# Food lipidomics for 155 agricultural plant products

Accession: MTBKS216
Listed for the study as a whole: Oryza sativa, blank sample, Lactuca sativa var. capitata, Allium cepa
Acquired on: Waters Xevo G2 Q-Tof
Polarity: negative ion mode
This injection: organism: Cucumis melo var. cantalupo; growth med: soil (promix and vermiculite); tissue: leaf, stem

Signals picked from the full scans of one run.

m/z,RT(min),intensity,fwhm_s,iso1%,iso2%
1007.532,5.22,7.0e2,13,-,-
961.556,5.22,5.6e2,8,-,-
652.592,5.22,5.1e2,4,-,-
1056.559,5.22,4.8e2,13,-,-
255.827,5.22,4.1e2,8,-,-
1018.562,5.22,3.1e2,4,-,-
1013.554,5.22,3.1e2,4,-,-
320.717,5.22,2.8e2,5,-,-
1347.977,5.22,2.6e2,8,-,-
1009.562,5.24,4.5e2,10,-,-
134.893,5.24,4.2e2,9,-,-
1032.550,5.24,3.8e2,10,-,-
800.531,5.24,2.9e2,8,-,-
1076.704,5.24,2.3e2,6,-,-
1037.468,5.25,6.4e2,7,-,-
936.528,5.25,6.2e2,8,-,-
1079.409,5.25,6.1e2,6,-,-
1071.387,5.25,3.8e2,8,-,-
1050.509,5.25,3.8e2,6,-,-
974.558,5.25,2.5e2,6,-,-
985.555,5.27,7.0e2,10,-,-
1083.411,5.27,6.8e2,7,83,-
1098.476,5.27,3.4e2,8,-,-
221.840,5.27,2.7e2,10,-,-
1009.460,5.27,2.4e2,10,-,-
1039.461,5.30,4.2e2,11,-,-
1033.568,5.30,4.0e2,10,-,-
1005.519,5.32,4.6e2,8,-,-
1002.566,5.32,3.8e2,12,-,-
1011.572,5.34,6.3e2,10,-,-
1023.531,5.34,3.9e2,9,-,-
1072.561,5.34,2.3e2,8,-,-
1018.576,5.36,2.8e2,6,-,-
896.627,5.38,6.1e2,7,-,-
1016.559,5.38,4.9e2,9,-,-
257.816,5.38,2.6e2,9,-,-
180.837,5.39,7.1e2,2,-,-
144.881,5.39,4.4e2,17,-,-
137.010,5.39,3.1e2,5,-,-
195.812,5.40,4.3e2,9,-,-
